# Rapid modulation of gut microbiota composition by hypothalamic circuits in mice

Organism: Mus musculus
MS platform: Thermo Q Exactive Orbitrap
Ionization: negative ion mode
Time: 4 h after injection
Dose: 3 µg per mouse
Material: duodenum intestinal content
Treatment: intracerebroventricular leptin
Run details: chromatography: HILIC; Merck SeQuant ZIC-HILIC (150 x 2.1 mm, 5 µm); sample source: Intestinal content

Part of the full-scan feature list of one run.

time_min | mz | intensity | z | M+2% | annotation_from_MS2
2.34 | 202.0727 | 1.0e6 | - | - |
2.34 | 229.0541 | 7.7e5 | - | - |
2.39 | 91.0044 | 7.7e7 | 1 | - |
2.39 | 115.0050 | 6.0e7 | 1 | 1 |
2.39 | 231.0149 | 1.7e7 | 1 | 1 |
2.39 | 160.0626 | 7.6e6 | 1 | - |
2.39 | 71.0139 | 4.0e6 | - | - |
2.39 | 179.0393 | 2.4e6 | - | - |
2.39 | 161.0102 | 2.3e6 | - | - |
2.39 | 817.5038 | 2.0e6 | 1 | - |
2.39 | 128.9343 | 1.2e6 | - | - |
2.39 | 232.0651 | 1.1e6 | 1 | - |
2.39 | 819.5177 | 9.8e5 | 1 | 29 |
2.45 | 196.9769 | 4.4e7 | 1 | 4 |
2.45 | 132.8691 | 7.9e5 | - | - |
2.56 | 343.1624 | 2.1e6 | - | - |
2.56 | 406.1581 | 1.8e6 | - | - |
2.56 | 379.1389 | 9.1e5 | - | - |
2.61 | 515.2678 | 5.1e6 | 1 | - |
2.61 | 126.9372 | 4.7e6 | 1 | 65 |
2.61 | 510.2525 | 4.5e6 | 1 | - |
2.61 | 197.0229 | 4.1e6 | - | - |
2.61 | 494.2577 | 2.7e6 | 1 | - |
2.61 | 217.0180 | 2.3e6 | 1 | - |
2.61 | 273.0073 | 2.2e6 | 1 | - |
2.61 | 226.9968 | 1.4e6 | - | - |
2.61 | 769.5054 | 1.4e6 | 1 | - |
2.61 | 199.0199 | 1.2e6 | - | - |
2.61 | 87.0094 | 1.2e6 | - | - |
2.61 | 319.0969 | 1.1e6 | - | - |
2.61 | 771.5205 | 1.0e6 | 1 | 25 |
2.61 | 207.0516 | 9.9e5 | - | - |
2.61 | 392.1385 | 9.8e5 | 1 | - |
2.61 | 129.0206 | 8.7e5 | - | - |
2.61 | 224.0416 | 8.7e5 | 1 | - |
2.61 | 554.3163 | 8.3e5 | 1 | - |
2.61 | 82.9724 | 7.7e5 | - | - |
2.67 | 496.2737 | 2.4e7 | 1 | 2 |
2.67 | 61.9883 | 6.1e6 | - | - |
2.67 | 187.0732 | 2.2e6 | - | - |
2.67 | 84.9517 | 2.0e6 | - | - |
2.67 | 86.0001 | 1.3e6 | - | - |
2.67 | 290.1066 | 1.2e6 | - | - |
2.67 | 68.9958 | 1.1e6 | - | - |
2.67 | 179.0029 | 1.1e6 | 1 | 4 |
2.72 | 464.3015 | 3.6e6 | 1 | 5 | glycocholic acid, C26H43NO6 [M-H]-
2.78 | 128.0366 | 9.3e6 | 1 | - |
2.78 | 134.0504 | 8.9e5 | - | - |
2.83 | 182.0467 | 4.6e6 | 1 | - |
2.89 | 160.0449 | 2.5e7 | - | - |
2.89 | 164.0520 | 2.3e6 | 1 | 5 |
2.89 | 162.0407 | 1.2e6 | - | - |
2.89 | 481.2076 | 8.4e5 | 1 | - | C24H33O10-
2.89 | 344.0398 | 8.2e5 | - | - |
2.94 | 119.0362 | 9.3e5 | - | - |
2.94 | 245.0125 | 9.2e5 | - | - |
2.94 | 165.0236 | 9.2e5 | 1 | - |
3.00 | 91.0044 | 8.1e7 | - | - |
3.00 | 110.9771 | 1.7e7 | 1 | 5 |
3.00 | 269.0412 | 3.8e6 | 1 | - | C10H9N2O7-
3.00 | 159.0309 | 3.5e6 | 1 | - |
3.00 | 133.9930 | 8.4e5 | - | - |
3.05 | 126.9063 | 1.2e8 | - | - |
3.05 | 206.0465 | 5.4e7 | 1 | 1 |
3.05 | 333.9583 | 2.5e7 | 1 | - |
3.05 | 242.0228 | 5.4e6 | 1 | 32 |
3.05 | 318.0289 | 4.0e6 | 1 | 9 |
3.05 | 172.9113 | 2.4e6 | - | - |
3.05 | 162.0571 | 1.6e6 | 1 | - |
3.05 | 316.7391 | 1.1e6 | - | - |
3.10 | 132.9930 | 7.7e5 | - | - |
3.10 | 512.2843 | 7.5e5 | - | - |
3.21 | 196.9768 | 3.6e6 | - | - |
3.21 | 394.2964 | 1.4e6 | - | - |
3.26 | 103.0046 | 1.6e6 | - | - |
3.26 | 68.9954 | 8.4e5 | - | - |
3.32 | 498.2896 | 1.2e8 | 1 | 3 |
3.32 | 512.2689 | 7.3e7 | 1 | 2 | C26H42NO7S-
3.32 | 496.2740 | 6.7e7 | 1 | - |
3.32 | 61.9882 | 2.0e7 | - | - |
3.32 | 510.2525 | 7.8e6 | 1 | - |
3.32 | 189.0412 | 6.6e6 | 1 | - |
3.32 | 80.9752 | 5.4e6 | - | - |
3.32 | 126.9371 | 4.2e6 | 1 | 65 |
3.32 | 245.9842 | 3.9e6 | - | - |
3.32 | 494.2579 | 2.2e6 | 1 | - |
3.32 | 545.2777 | 2.2e6 | 1 | - |
3.32 | 531.2989 | 2.1e6 | 1 | - |
3.32 | 82.9723 | 1.9e6 | - | - |
3.32 | 218.9656 | 1.6e6 | - | - |
3.32 | 273.0200 | 1.5e6 | - | - |
3.32 | 515.2869 | 1.4e6 | - | - |
3.32 | 119.0362 | 1.1e6 | - | - |
3.32 | 515.2678 | 8.7e5 | - | - |
3.32 | 528.2623 | 8.1e5 | - | - |
3.32 | 296.9814 | 7.8e5 | - | - |
3.32 | 295.1398 | 7.5e5 | - | - |
3.37 | 103.0047 | 1.8e6 | - | - |
3.37 | 167.0393 | 1.5e6 | - | - |
3.37 | 86.0001 | 1.5e6 | - | - |
3.37 | 308.1536 | 1.1e6 | 1 | - | C13H26NO5S-
3.37 | 218.0132 | 1.0e6 | - | - |
3.37 | 196.0080 | 8.5e5 | - | - |
3.37 | 365.0702 | 8.4e5 | - | - |
3.37 | 695.4676 | 7.4e5 | 1 | - |
3.42 | 91.0043 | 8.0e7 | - | - |
3.42 | 226.9968 | 1.3e6 | 1 | - |
3.42 | 132.8690 | 9.6e5 | - | - |
3.48 | 188.0573 | 2.0e7 | 1 | 1 |
3.48 | 185.0230 | 2.6e6 | 1 | 29 |
3.54 | 89.0250 | 1.4e7 | - | - |
3.54 | 146.0470 | 6.4e6 | 1 | - |
3.54 | 195.0517 | 4.7e6 | 1 | 2 |
3.54 | 149.0466 | 1.7e6 | 1 | - |
3.59 | 212.0417 | 2.7e6 | 1 | 2 |
3.59 | 209.0421 | 1.5e6 | 1 | - |
3.59 | 132.8691 | 1.2e6 | - | - |
3.59 | 68.9958 | 9.7e5 | - | - |
3.65 | 61.9883 | 1.7e7 | - | - |
3.65 | 254.0152 | 9.0e5 | - | - |
3.70 | 91.0044 | 7.5e7 | - | - |
3.70 | 146.0293 | 4.3e6 | 1 | 4 |
3.76 | 232.0651 | 7.6e5 | 1 | - |
3.92 | 479.1489 | 1.3e6 | 1 | 4 |
3.97 | 498.3055 | 8.2e5 | - | - |
3.97 | 132.9930 | 7.8e5 | - | - |
4.03 | 61.9883 | 1.8e6 | - | - |
4.14 | 512.2688 | 3.4e7 | 1 | 2 | C26H42NO7S-
4.14 | 132.9930 | 7.6e5 | - | - |
4.25 | 91.0044 | 7.0e7 | - | - |
4.30 | 515.2675 | 1.3e6 | - | - |
4.36 | 91.0043 | 8.0e7 | - | - |
4.36 | 312.0950 | 1.5e7 | 1 | 1 |
4.36 | 89.0250 | 7.9e6 | - | - |
4.36 | 302.0660 | 2.4e6 | 1 | 28 |
4.36 | 134.0485 | 1.6e6 | - | - |
4.36 | 117.0206 | 1.2e6 | - | - |
4.36 | 217.0833 | 9.5e5 | 1 | - |
4.36 | 494.2575 | 8.8e5 | 1 | - |
4.41 | 329.0852 | 1.8e6 | 1 | - |
4.47 | 174.0416 | 4.3e6 | 1 | 1 |
4.47 | 254.9815 | 3.4e6 | 1 | 4 | C6H7O9S-
4.47 | 745.5032 | 8.1e5 | 1 | - |
4.52 | 279.9952 | 1.0e6 | 1 | 9 |
4.57 | 135.0325 | 9.0e7 | 1 | - |
4.57 | 181.0376 | 2.8e6 | 1 | - |
4.57 | 747.5188 | 2.5e6 | 1 | 12 | PG 34:1, C40H77O10P [M-H]-
4.57 | 171.0089 | 1.2e6 | 1 | 34 |
4.57 | 68.9954 | 8.6e5 | - | - |
4.68 | 61.9882 | 4.5e6 | - | - |
4.68 | 149.0466 | 1.6e6 | 1 | - |
4.68 | 68.9958 | 1.1e6 | - | - |
4.73 | 185.0230 | 5.7e6 | 1 | 32 |
4.73 | 149.9956 | 5.0e6 | - | - |
4.73 | 134.0485 | 4.6e6 | 1 | 1 |
4.73 | 212.0418 | 1.5e6 | 1 | - |
4.79 | 291.0832 | 9.3e5 | 1 | - |
4.84 | 187.0732 | 4.2e6 | 1 | 1 |
4.84 | 132.8691 | 1.0e6 | - | - |
4.84 | 281.0544 | 7.9e5 | - | - |
4.90 | 61.9882 | 5.6e6 | - | - |
4.90 | 226.9969 | 4.1e6 | 1 | - |
4.90 | 147.0311 | 3.3e6 | 1 | 1 |
4.90 | 254.0153 | 1.4e6 | 1 | - |
4.96 | 195.0517 | 3.6e6 | 1 | 1 |
4.96 | 86.0001 | 1.3e6 | - | - |
5.01 | 91.0043 | 8.3e7 | 1 | - |
5.01 | 279.0389 | 1.1e7 | 1 | 29 |
5.01 | 92.0076 | 2.0e6 | - | - |
5.07 | 289.0677 | 2.0e7 | 1 | 2 |
5.07 | 243.0623 | 1.2e7 | 1 | 1 |
5.07 | 306.0579 | 9.5e6 | 1 | 2 |
5.12 | 151.0273 | 7.8e7 | 1 | - |
5.12 | 395.0959 | 3.3e6 | 1 | - |
5.12 | 758.3574 | 3.1e6 | 1 | 11 |
5.12 | 303.0595 | 1.9e6 | 1 | - |
5.12 | 214.0224 | 1.4e6 | 1 | - |
5.18 | 666.3186 | 3.9e6 | 1 | 9 |
5.18 | 152.0243 | 1.0e6 | 1 | - |
5.23 | 68.9958 | 9.7e5 | - | - |
5.28 | 89.0250 | 4.6e6 | - | - |
5.28 | 173.0576 | 1.4e6 | 1 | - |
5.34 | 173.0100 | 2.8e6 | 1 | - |
5.34 | 132.9930 | 8.3e5 | - | - |
5.39 | 163.0622 | 8.3e5 | - | - |
5.50 | 91.0043 | 8.3e7 | - | - |
5.77 | 514.3245 | 9.0e5 | 1 | - |
5.82 | 514.2849 | 1.2e8 | 1 | 3 | Taurocholic acid, C26H45NO7S [M-H]-
5.88 | 91.0043 | 9.5e7 | - | - |
5.93 | 500.2682 | 4.0e6 | - | - |
5.99 | 512.2691 | 8.3e7 | 1 | - | C26H42NO7S-
6.04 | 61.9882 | 2.8e6 | - | - |
6.10 | 487.2367 | 3.8e6 | - | - |
6.10 | 226.9969 | 1.9e6 | 1 | - |
6.10 | 254.0152 | 1.6e6 | 1 | - |
6.10 | 105.0204 | 1.3e6 | 1 | - |
6.10 | 126.9371 | 9.9e5 | - | - |
6.10 | 175.0257 | 8.0e5 | - | - |
6.15 | 89.0250 | 4.4e6 | - | - |
6.15 | 203.0681 | 2.4e6 | 1 | - |
